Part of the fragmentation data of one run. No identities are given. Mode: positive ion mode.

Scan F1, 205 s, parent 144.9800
62.9295 17
103.9555 10
120.9650 3
121.9662 100
144.9822 6

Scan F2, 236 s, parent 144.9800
62.9295 17
103.9556 13
121.9662 100
144.9822 6

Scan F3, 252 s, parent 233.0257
75.9968 6
87.9771 72
92.1301 6
104.0084 100
105.0037 9
134.8327 8
147.0146 12
174.1282 12

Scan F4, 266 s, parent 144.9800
62.9295 19
103.9556 12
121.9662 100
144.9823 6

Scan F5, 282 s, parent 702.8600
90.9769 66
158.9643 62
210.2618 3
226.9521 100
226.9733 5
294.9386 4
362.9295 5
650.3239 3

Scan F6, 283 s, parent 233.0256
61.9966 6
77.0471 7
87.9771 67
104.0084 100
147.0143 16

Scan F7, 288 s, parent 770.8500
52.9726 3
80.9446 4
82.9701 4
90.9767 61
158.9645 69
177.0033 5
220.7697 4
226.9519 100
309.9681 5
425.1787 5

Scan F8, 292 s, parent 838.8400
90.9768 54
116.0192 7
158.9641 73
195.9041 8
226.9523 100
291.0314 6
362.9276 12
382.9791 8

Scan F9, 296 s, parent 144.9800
62.9295 19
103.9557 12
121.9663 100
144.9823 6

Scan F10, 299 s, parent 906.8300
90.9767 38
100.0515 8
158.9645 44
181.2300 8
192.9902 8
194.0576 8
207.0460 8
222.7923 8
226.9520 100
309.2463 8
527.9705 8
629.5051 8

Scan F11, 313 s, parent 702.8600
90.9767 63
158.9643 70
226.9294 3
226.9516 100
294.9395 4
362.9263 9

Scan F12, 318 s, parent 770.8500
90.9767 50
129.1137 4
158.9643 61
197.2154 4
226.9518 100
294.9378 5
323.9160 4
362.9292 14
605.6259 5

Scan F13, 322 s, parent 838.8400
82.9547 5
90.9766 61
96.8773 5
116.0380 5
158.9644 65
226.9519 100
292.3042 6
362.9259 9
430.9088 9
447.6848 6
516.9723 7
632.8950 7
646.1610 7

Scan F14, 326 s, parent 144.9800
62.9295 18
103.9556 12
121.9662 100
144.9822 6

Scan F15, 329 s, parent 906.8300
90.8954 5
90.9768 41
130.0115 5
158.9634 44
178.8438 6
226.9518 100
243.2587 6
347.0582 6
362.9270 9
404.8578 6
477.9665 6
715.4691 7

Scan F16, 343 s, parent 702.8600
90.9766 54
91.9117 3
158.9640 68
226.9518 100
294.9358 3
304.8912 3
362.9265 11
418.1895 4

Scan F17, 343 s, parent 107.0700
64.9781 11
77.1003 7
80.0499 16
107.0732 100

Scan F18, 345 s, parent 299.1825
82.8996 5
88.1191 5
103.0918 5
129.0467 5
253.1778 8
282.2819 8
299.1830 100

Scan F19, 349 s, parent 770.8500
90.9767 52
158.9642 59
226.9518 100
362.9263 13

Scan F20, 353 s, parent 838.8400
90.9766 39
158.9642 50
226.9519 100
362.9262 14
430.9139 4

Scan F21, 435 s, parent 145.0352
84.9599 44
97.0080 7
102.9709 7
121.9663 25
122.0193 100

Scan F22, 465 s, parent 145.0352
84.9598 56
97.0079 7
102.9704 8
121.9662 23
122.0192 100

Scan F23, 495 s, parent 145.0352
84.9598 54
97.0077 7
102.9702 11
104.0086 4
121.9662 24
122.0192 100

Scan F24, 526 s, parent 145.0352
84.9599 58
97.0076 6
102.9704 11
121.9662 19
122.0193 100

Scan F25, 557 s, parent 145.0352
84.9599 57
97.0078 8
102.9703 11
121.9663 20
122.0193 100

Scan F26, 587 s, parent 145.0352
62.9295 8
84.9598 45
97.0075 5
102.9706 9
103.9556 4
121.9663 49
122.0193 100

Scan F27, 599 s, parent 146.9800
64.9279 16
105.9543 14
122.0199 4
123.9646 100
124.0148 46
146.9813 4

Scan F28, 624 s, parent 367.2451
56.0549 6
63.9818 6
74.8793 6
320.2552 8
339.0384 7
367.2445 100

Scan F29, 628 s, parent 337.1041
64.9778 33
150.9892 5
337.1065 100

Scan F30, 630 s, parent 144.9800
62.9295 18
103.9556 13
121.9662 100
144.9822 6

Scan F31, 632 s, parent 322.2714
64.9778 7
91.0543 51
181.1004 6
198.1275 32
322.2721 100

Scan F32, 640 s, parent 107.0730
66.0339 7
79.0549 8
91.0545 16
105.0701 9
107.0731 100

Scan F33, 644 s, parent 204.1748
66.0621 3
72.8934 2
113.9638 72
131.9744 30
154.9902 7
193.8731 3
204.1750 100

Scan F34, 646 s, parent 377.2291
57.0704 100
89.0598 6
100.0759 8
156.1384 68

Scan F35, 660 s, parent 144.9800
62.9295 19
103.9557 12
121.9663 100
144.9824 6

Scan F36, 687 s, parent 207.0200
115.9642 100
116.9719 5
133.9748 28
156.9912 4
165.9911 6
184.0017 11

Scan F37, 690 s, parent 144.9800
62.9295 16
103.9557 11
121.9662 100
144.9823 6

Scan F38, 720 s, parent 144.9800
62.9295 18
103.9556 12
121.9662 100
144.9823 6

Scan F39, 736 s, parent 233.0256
87.9770 49
104.0083 100
105.0038 8
147.0140 10

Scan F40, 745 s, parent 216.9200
50.5110 7
52.8813 5
54.6506 6
56.7926 7
59.7040 6
60.4220 6
65.8755 7
76.8139 7
80.9481 100
90.9768 13
91.7881 8
135.7938 8
172.4560 8

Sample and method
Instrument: Q Exactive
Run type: blank
Data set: ONR Primary - Rat - fecal
Repository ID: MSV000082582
